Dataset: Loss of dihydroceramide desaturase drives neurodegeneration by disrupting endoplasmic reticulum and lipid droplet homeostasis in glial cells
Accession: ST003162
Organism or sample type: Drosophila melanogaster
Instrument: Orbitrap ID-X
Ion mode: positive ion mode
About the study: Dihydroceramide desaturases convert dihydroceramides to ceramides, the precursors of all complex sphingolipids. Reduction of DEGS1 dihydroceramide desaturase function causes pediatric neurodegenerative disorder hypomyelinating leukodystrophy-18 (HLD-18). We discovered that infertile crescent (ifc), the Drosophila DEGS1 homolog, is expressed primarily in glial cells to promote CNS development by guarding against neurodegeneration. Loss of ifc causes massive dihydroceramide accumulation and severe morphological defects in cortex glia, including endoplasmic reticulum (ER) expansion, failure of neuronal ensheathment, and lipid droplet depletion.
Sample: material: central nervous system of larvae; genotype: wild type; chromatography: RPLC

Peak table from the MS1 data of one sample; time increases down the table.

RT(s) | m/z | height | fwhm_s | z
997 | 981.516 | 1.5e5 | 7 | -
997 | 779.558 | 1.3e5 | 6 | 2
997 | 1372.044 | 1.3e5 | 5 | 1
997 | 1205.344 | 1.2e5 | 4 | -
997 | 765.634 | 1.1e5 | 4 | 1
997 | 912.524 | 1.0e5 | 8 | -
997 | 1160.349 | 8.7e4 | 2 | -
997 | 807.631 | 6.7e4 | 6 | -
997 | 698.509 | 6.1e4 | 6 | -
997 | 1261.327 | 5.8e4 | 6 | 2
997 | 1250.336 | 5.5e4 | 6 | 1
997 | 879.032 | 5.4e4 | 4 | 2
997 | 635.543 | 5.3e4 | 5 | -
997 | 866.529 | 4.6e4 | 6 | -
997 | 925.503 | 4.6e4 | 6 | -
997 | 1201.834 | 4.4e4 | 4 | 2
997 | 634.541 | 7.0e4 | 9 | -
998 | 862.708 | 2.8e5 | 5 | -
998 | 980.512 | 2.5e5 | 9 | -
998 | 959.534 | 2.5e5 | 8 | -
998 | 1163.357 | 2.4e5 | 4 | 1
998 | 1151.363 | 2.4e5 | 3 | -
998 | 1371.041 | 2.1e5 | 4 | -
998 | 611.464 | 1.9e5 | 7 | 1
998 | 882.040 | 1.5e5 | 2 | -
998 | 589.483 | 1.4e5 | 2 | 1
998 | 1002.494 | 1.2e5 | 10 | -
998 | 845.541 | 1.1e5 | 8 | 1
998 | 1159.848 | 1.1e5 | 4 | -
998 | 892.534 | 1.1e5 | 4 | -
998 | 1204.843 | 9.4e4 | 3 | -
998 | 823.050 | 9.3e4 | 2 | -
998 | 1193.804 | 9.1e4 | 4 | -
998 | 432.280 | 8.0e4 | 1 | -
998 | 883.517 | 7.6e4 | 9 | -
998 | 1262.332 | 7.4e4 | 5 | -
998 | 773.080 | 7.2e4 | 6 | -
998 | 1436.101 | 6.9e4 | 4 | -
998 | 765.599 | 6.9e4 | 5 | -
998 | 571.472 | 6.7e4 | 3 | -
998 | 1247.331 | 6.3e4 | 3 | -
998 | 476.306 | 6.0e4 | 3 | -
998 | 614.484 | 6.0e4 | 6 | -
998 | 832.505 | 5.8e4 | 10 | -
998 | 1318.062 | 5.5e4 | 2 | -
998 | 828.560 | 5.4e4 | 3 | -
998 | 996.479 | 5.2e4 | 8 | -
998 | 852.560 | 5.2e4 | 6 | -
998 | 1016.651 | 5.1e4 | 5 | -
998 | 1153.369 | 5.1e4 | 2 | -
998 | 1251.842 | 5.1e4 | 2 | -
998 | 716.438 | 5.1e4 | 6 | -
998 | 658.510 | 4.9e4 | 3 | -
998 | 628.442 | 4.8e4 | 6 | -
998 | 1491.117 | 4.7e4 | 3 | -
998 | 665.582 | 8.4e4 | 14 | -
998 | 500.483 | 7.9e4 | 6 | 1
998 | 800.544 | 6.0e4 | 6 | -
998 | 1272.819 | 5.7e4 | 3 | -
998 | 659.492 | 4.5e4 | 6 | 2
999 | 952.301 | 2.1e5 | 6 | 1
999 | 840.525 | 1.6e5 | 8 | 1
999 | 558.486 | 1.4e5 | 6 | 1
999 | 951.280 | 1.4e5 | 6 | -
999 | 936.548 | 1.2e5 | 4 | -
999 | 861.527 | 9.6e4 | 8 | -
999 | 748.542 | 8.8e4 | 38 | -
999 | 918.542 | 7.6e4 | 9 | 1
999 | 974.497 | 7.1e4 | 10 | -
999 | 878.530 | 7.0e4 | 4 | -
999 | 967.295 | 6.8e4 | 4 | 1
999 | 1269.814 | 6.1e4 | 2 | -
999 | 913.528 | 6.1e4 | 5 | -
999 | 834.508 | 5.8e4 | 8 | -
999 | 1234.324 | 4.7e4 | 7 | -
999 | 868.041 | 4.5e4 | 3 | -
999 | 232.116 | 4.5e4 | 6 | -
999 | 890.620 | 1.0e5 | 8 | 1
999 | 1163.859 | 9.9e4 | 6 | -
999 | 792.671 | 7.8e4 | 5 | -
999 | 880.541 | 7.5e4 | 7 | -
999 | 893.033 | 6.1e4 | 6 | -
999 | 623.608 | 5.4e4 | 5 | 1
999 | 952.522 | 5.2e4 | 6 | 1
999 | 966.296 | 6.0e4 | 5 | -
1000 | 713.533 | 2.2e5 | 5 | 1
1000 | 952.280 | 9.6e4 | 5 | 1
1000 | 779.658 | 9.3e4 | 5 | -
1000 | 965.296 | 5.5e4 | 5 | -
1002 | 778.655 | 1.8e5 | 6 | -
1002 | 242.917 | 5.9e4 | 14 | -
1003 | 553.423 | 5.7e4 | 4 | 1
1004 | 796.076 | 4.6e4 | 7 | -
1004 | 576.499 | 2.7e5 | 5 | 1
1004 | 548.467 | 1.4e5 | 6 | 1
1005 | 828.508 | 8.1e4 | 6 | -
1005 | 891.679 | 7.2e4 | 6 | 1
1005 | 795.574 | 5.1e4 | 4 | -
1006 | 835.617 | 2.7e5 | 6 | 1
1006 | 842.671 | 1.4e5 | 6 | 1
1006 | 887.721 | 1.2e5 | 7 | -
1006 | 708.511 | 4.5e4 | 6 | 1
1006 | 844.653 | 3.0e5 | 6 | 1
1006 | 605.550 | 1.3e5 | 6 | 1
1007 | 877.664 | 6.8e4 | 7 | 1
1007 | 552.635 | 7.8e4 | 13 | -
1007 | 988.504 | 7.7e4 | 7 | 1
1007 | 888.724 | 7.0e4 | 6 | -
1007 | 966.522 | 6.0e4 | 7 | -
1007 | 787.639 | 4.6e4 | 5 | -
1007 | 887.543 | 4.4e4 | 8 | -
1007 | 834.523 | 2.7e5 | 7 | 1
1007 | 873.705 | 1.6e5 | 7 | 1
1007 | 870.553 | 8.8e4 | 7 | -
1007 | 809.084 | 8.7e4 | 5 | -
1007 | 1006.527 | 8.2e4 | 7 | 1
1007 | 919.500 | 4.9e4 | 8 | -
1007 | 829.511 | 4.9e4 | 7 | -
1007 | 797.591 | 4.7e4 | 4 | 2
1007 | 856.504 | 4.5e4 | 7 | 1
1008 | 893.560 | 2.4e5 | 6 | 1
1008 | 824.556 | 1.6e5 | 5 | 1
1008 | 984.546 | 1.4e5 | 7 | -
1008 | 876.570 | 1.3e5 | 7 | 1
1008 | 814.547 | 1.2e5 | 7 | -
1008 | 1010.486 | 7.1e4 | 6 | 1
1008 | 512.416 | 4.9e4 | 6 | -
1008 | 371.316 | 4.4e4 | 19 | -
1008 | 748.585 | 1.3e5 | 14 | 1
1008 | 866.541 | 6.7e4 | 6 | -
1008 | 880.620 | 4.9e4 | 18 | -
1008 | 1225.857 | 2.6e5 | 5 | 1
1008 | 1265.898 | 2.3e5 | 6 | 1
1008 | 1199.772 | 2.0e5 | 6 | 1
1008 | 714.505 | 1.8e5 | 6 | 1
1008 | 1251.882 | 5.9e4 | 5 | -
1009 | 1278.910 | 9.5e4 | 6 | -
1009 | 1028.510 | 4.5e4 | 6 | -
1009 | 985.549 | 7.3e4 | 7 | -
1009 | 1280.917 | 6.1e4 | 5 | -
1010 | 1264.895 | 2.5e5 | 6 | -
1010 | 1215.746 | 2.2e5 | 5 | 1
1010 | 1198.829 | 8.7e4 | 4 | 1
1010 | 1250.879 | 7.2e4 | 5 | -
1010 | 1201.779 | 8.2e4 | 5 | -
1010 | 1306.891 | 6.7e4 | 6 | 1
1010 | 1279.914 | 9.6e4 | 6 | -
1011 | 1238.852 | 6.3e4 | 6 | -
1011 | 1475.151 | 6.0e4 | 6 | 1
1011 | 493.353 | 5.0e4 | 3 | -
1011 | 887.505 | 1.6e5 | 5 | -
1011 | 816.574 | 9.6e4 | 8 | -
1011 | 1192.801 | 6.9e4 | 3 | 1
1011 | 749.497 | 5.3e4 | 4 | 1
1011 | 1480.113 | 4.8e4 | 5 | -
1012 | 548.540 | 2.7e5 | 6 | -
1012 | 776.664 | 1.2e5 | 6 | -
1012 | 700.234 | 1.1e5 | 5 | 1
1012 | 818.500 | 1.0e5 | 5 | 1
1012 | 671.549 | 9.1e4 | 5 | 1
1012 | 909.487 | 7.9e4 | 5 | 1
1012 | 687.559 | 7.9e4 | 7 | 1
1012 | 1400.091 | 7.5e4 | 4 | 1
1012 | 1220.831 | 6.4e4 | 6 | -
1012 | 931.468 | 6.4e4 | 4 | 1
1012 | 865.524 | 6.2e4 | 6 | -
1012 | 795.493 | 6.1e4 | 5 | 1
1012 | 801.510 | 4.9e4 | 5 | 1
1012 | 796.518 | 4.7e4 | 3 | -
1012 | 1378.110 | 1.3e5 | 5 | 1
1012 | 773.511 | 1.1e5 | 5 | 1
1012 | 724.525 | 9.9e4 | 5 | -
1013 | 727.515 | 7.8e4 | 5 | 1
1013 | 888.508 | 7.3e4 | 4 | -
1013 | 549.544 | 1.1e5 | 6 | -
1013 | 817.578 | 4.5e4 | 6 | -
1013 | 694.598 | 1.6e5 | 4 | 1
1013 | 790.679 | 1.3e5 | 5 | 1
1014 | 637.480 | 2.1e5 | 5 | 1
1014 | 660.556 | 1.8e5 | 5 | 1
1014 | 653.454 | 1.2e5 | 5 | 1
1014 | 665.546 | 1.0e5 | 6 | -
1014 | 777.667 | 6.0e4 | 6 | -
1014 | 659.465 | 5.6e4 | 5 | 1
1014 | 936.567 | 4.9e4 | 11 | -
1014 | 1429.071 | 1.3e5 | 3 | 1
1014 | 847.479 | 7.8e4 | 4 | 1
1014 | 679.562 | 7.7e4 | 5 | -
1014 | 586.438 | 4.8e4 | 7 | -
1014 | 659.536 | 7.4e4 | 5 | 1
1014 | 1451.051 | 5.7e4 | 3 | 1
1015 | 916.483 | 1.6e5 | 6 | -
1015 | 938.465 | 7.4e4 | 3 | -
1015 | 830.489 | 7.2e4 | 4 | -
1015 | 615.498 | 5.5e4 | 6 | -
1015 | 645.498 | 4.6e4 | 7 | -
1015 | 844.653 | 3.0e5 | 6 | 1
1015 | 1444.562 | 6.8e4 | 2 | -
1015 | 825.498 | 5.6e4 | 4 | 1
1016 | 1433.070 | 6.2e4 | 2 | -
